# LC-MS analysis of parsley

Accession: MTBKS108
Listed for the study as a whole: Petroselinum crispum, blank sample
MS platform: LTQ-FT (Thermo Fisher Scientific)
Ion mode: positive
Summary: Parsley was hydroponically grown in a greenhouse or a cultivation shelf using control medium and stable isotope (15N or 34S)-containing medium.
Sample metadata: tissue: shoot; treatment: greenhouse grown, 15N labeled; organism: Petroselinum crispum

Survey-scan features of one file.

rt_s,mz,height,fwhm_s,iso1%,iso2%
2511,373.1130,1.2e5,19,18,-
2511,427.2360,5.2e4,15,21,-
2511,432.1503,2.9e4,22,-,-
2513,464.2129,5.0e4,15,17,-
2513,467.2284,4.9e4,15,-,-
2515,387.2014,5.8e4,19,20,-
2515,413.1444,2.7e4,20,23,-
2515,581.6191,2.7e4,7,-,-
2515,183.0860,2.4e4,69,-,-
2516,549.1408,1.1e5,13,29,-
2516,517.2860,6.8e4,13,26,-
2516,463.2177,6.3e4,15,23,-
2516,555.2418,4.4e4,15,21,-
2516,511.1711,3.8e4,17,27,-
2516,787.2665,3.4e4,17,-,-
2516,538.2861,3.3e4,24,-,-
2518,562.3437,3.2e4,15,29,-
2518,650.0331,3.0e4,13,-,-
2518,545.2234,2.6e4,15,18,-
2520,536.1977,8.8e4,22,23,-
2520,348.2019,3.3e4,17,24,-
2520,347.1338,3.2e4,19,-,-
2520,581.5921,3.0e4,9,-,-
2522,465.2332,8.6e4,15,19,-
2522,389.2171,4.0e4,15,21,-
2522,612.2503,3.5e4,17,30,-
2522,650.0132,2.8e4,9,-,-
2524,447.2227,5.4e4,19,22,-
2526,509.2230,2.7e4,13,-,-
2528,350.2174,9.6e4,13,17,-
2528,547.2391,6.2e4,17,31,-
2528,581.6255,2.7e4,13,-,-
2528,650.0453,2.5e4,11,-,-
2528,526.2349,2.4e4,19,-,-
2530,547.3329,7.8e4,13,25,-
2530,442.1709,5.2e4,13,17,-
2530,512.2339,4.4e4,15,-,-
2530,592.3908,4.0e4,13,31,-
2530,585.2886,3.8e4,13,24,-
2533,542.2447,5.5e4,15,33,-
2533,393.1523,5.1e4,19,13,-
2533,363.1649,3.8e4,13,-,-
2535,355.1963,9.8e4,17,16,-
2535,400.2542,6.4e4,17,18,-
2535,352.1603,5.7e4,19,15,-
2535,399.1651,4.2e4,56,-,-
2535,581.6097,3.7e4,14,-,-
2535,526.2164,3.7e4,45,-,-
2535,650.0284,3.5e4,41,-,-
2535,551.2129,3.2e4,15,36,-
2535,679.3163,2.5e4,13,31,-
2535,461.2021,2.4e4,13,37,-
2537,281.1384,5.3e4,15,-,-
2537,455.2489,3.5e4,14,-,-
2537,472.2755,3.0e4,12,27,-
2537,443.1915,2.9e4,13,24,-
2537,942.3257,2.6e4,12,38,-
2539,765.2242,5.2e4,15,37,-
2539,526.2291,3.3e4,10,-,-
2539,581.6205,3.0e4,12,-,-
2539,383.1703,2.7e4,15,-,-
2539,581.6285,2.6e4,10,-,-
2539,480.4739,2.4e4,19,-,-
2541,389.2171,5.2e4,13,23,-
2541,519.1865,4.9e4,17,24,-
2541,1381.2699,2.7e4,17,-,-
2543,401.1808,1.2e5,15,17,-
2543,616.2606,8.0e4,15,32,-
2543,539.3430,4.1e4,32,-,-
2543,869.2355,3.1e4,13,39,-
2543,411.1136,3.0e4,17,-,-
2543,504.3019,2.7e4,13,-,-
2543,349.0895,2.7e4,21,-,-
2543,854.4030,2.6e4,13,33,-
2543,581.2443,2.6e4,15,-,-
2545,762.3185,1.1e5,17,36,12
2545,327.1075,7.4e4,18,23,-
2545,429.1394,3.7e4,15,19,-
2545,419.1915,3.7e4,19,21,-
2545,581.5932,3.5e4,22,-,-
2545,538.2864,3.4e4,13,33,-
2545,372.1655,3.3e4,17,17,-
2545,650.0128,3.3e4,18,-,-
2545,526.2073,3.3e4,35,-,-
2545,506.1873,3.3e4,15,-,-
2545,613.9020,2.8e4,20,-,-
2545,745.2924,2.8e4,17,37,-
2545,690.6379,2.7e4,21,-,-
2545,489.1605,2.6e4,14,-,-
2545,1381.2318,2.5e4,15,-,-
2545,345.1310,2.4e4,18,-,-
2545,736.6791,2.3e4,24,-,-
2547,445.1343,7.5e4,15,23,-
2547,653.2082,6.4e4,16,32,-
2549,671.2143,7.7e4,12,30,-
2549,581.5855,2.9e4,9,-,-
2549,481.2077,2.9e4,7,-,-
2549,477.2476,2.9e4,9,-,-
2549,325.1130,2.4e4,18,-,-
2550,345.1134,1.2e5,15,16,5
